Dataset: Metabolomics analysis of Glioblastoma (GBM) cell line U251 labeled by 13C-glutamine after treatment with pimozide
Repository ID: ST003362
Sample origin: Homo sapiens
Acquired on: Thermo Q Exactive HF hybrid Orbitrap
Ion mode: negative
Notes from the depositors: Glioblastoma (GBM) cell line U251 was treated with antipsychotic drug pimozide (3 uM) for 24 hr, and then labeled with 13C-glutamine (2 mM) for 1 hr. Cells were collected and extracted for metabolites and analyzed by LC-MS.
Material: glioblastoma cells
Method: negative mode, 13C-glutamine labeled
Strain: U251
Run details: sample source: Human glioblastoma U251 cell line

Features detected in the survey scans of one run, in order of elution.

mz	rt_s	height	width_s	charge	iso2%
272.980	291	2.4e5	2	-	-
528.272	292	1.8e5	2	1	-
195.015	292	1.4e5	3	-	-
540.329	292	3.7e5	2	1	-
153.869	292	4.6e5	31	-	-
152.986	292	3.3e5	2	-	-
155.866	292	2.9e5	32	-	-
253.075	292	6.6e5	2	-	-
358.118	292	1.3e5	1	-	-
193.017	293	7.8e5	2	1	-
96.960	293	7.3e5	2	-	-
225.044	293	2.7e5	4	-	-
251.095	293	1.6e5	2	-	-
137.011	293	4.0e5	2	1	-
181.051	293	2.4e5	2	-	-
192.995	293	1.2e5	7	-	-
235.917	293	1.4e5	2	-	-
251.059	293	8.0e5	2	1	5
252.087	293	5.6e5	2	1	-
199.942	293	2.5e5	2	-	-
171.947	293	2.5e5	3	-	-
73.029	293	7.8e5	2	-	-
99.009	293	3.1e5	2	-	-
175.025	293	1.2e5	6	-	-
113.003	294	1.3e5	59	-	-
119.976	294	8.3e5	2	-	-
207.013	294	3.3e5	2	-	-
174.934	294	1.3e5	3	-	-
215.937	294	5.8e5	2	-	-
97.931	294	1.8e5	10	-	-
205.018	294	1.6e5	2	-	-
157.931	294	5.0e5	3	-	-
128.933	294	4.4e5	2	1	18
82.946	294	1.7e5	2	-	-
126.936	294	6.5e5	2	-	-
84.943	294	1.1e5	2	-	-
100.926	295	4.0e5	14	-	-
179.038	295	2.5e5	2	-	-
509.288	295	2.1e5	2	1	-
216.981	295	1.7e5	2	-	-
237.080	296	1.5e5	2	-	-
126.905	296	4.0e5	2	-	-
146.966	296	1.6e5	5	-	-
161.914	297	3.1e5	9	-	-
239.059	297	1.7e5	3	-	-
153.982	297	7.8e5	2	-	-
189.034	297	1.2e5	2	-	-
282.841	297	1.2e5	8	-	-
187.861	297	1.3e5	6	-	-
96.960	298	7.0e5	2	-	-
213.044	298	5.7e5	2	1	2
279.083	298	1.6e5	2	-	-
216.088	298	5.1e5	2	-	-
204.088	298	3.0e5	3	-	-
128.010	298	2.0e5	13	-	-
203.002	298	8.3e5	2	1	4
167.932	299	1.2e5	2	-	-
300.049	299	2.3e5	2	1	-
310.947	299	1.5e5	2	1	41
254.990	299	1.5e5	4	-	-
308.950	299	1.3e5	2	-	-
188.898	299	5.6e5	1	-	-
190.895	299	3.5e5	1	-	-
182.879	299	2.5e5	2	-	-
333.017	299	1.3e5	2	-	-
245.007	299	5.2e5	2	1	36
215.973	300	1.7e5	3	1	-
321.887	300	1.4e5	3	-	-
323.884	300	1.2e5	2	-	-
285.910	300	2.0e5	3	-	-
200.950	300	1.2e5	3	-	-
260.970	300	3.3e5	3	1	-
177.041	300	1.1e5	5	-	-
243.968	300	1.7e5	3	-	-
287.907	300	1.3e5	3	-	-
99.045	300	2.7e5	4	-	-
253.075	301	2.7e5	2	1	-
261.813	301	1.2e5	14	-	-
251.059	301	4.6e5	3	1	7
173.010	301	1.1e5	9	-	-
223.064	302	2.8e5	2	1	12
292.870	302	1.7e5	4	-	-
94.995	302	3.2e5	13	-	-
227.960	302	6.4e5	4	-	-
211.028	302	6.0e5	3	-	-
288.876	302	5.8e5	4	1	92
248.932	302	2.4e5	6	-	-
167.018	302	1.3e5	9	-	-
267.054	302	1.2e5	3	-	-
350.885	302	1.7e5	4	1	25
129.039	303	5.9e5	3	-	-
348.888	303	2.6e5	4	-	-
258.818	303	2.0e5	15	-	-
500.278	303	1.3e5	2	1	-
196.023	303	1.3e5	4	-	-
259.816	303	9.1e5	15	-	-
246.936	303	4.6e5	5	-	-
202.997	303	3.1e5	8	-	-
215.876	303	2.8e5	6	-	-
219.845	303	1.7e5	15	-	-
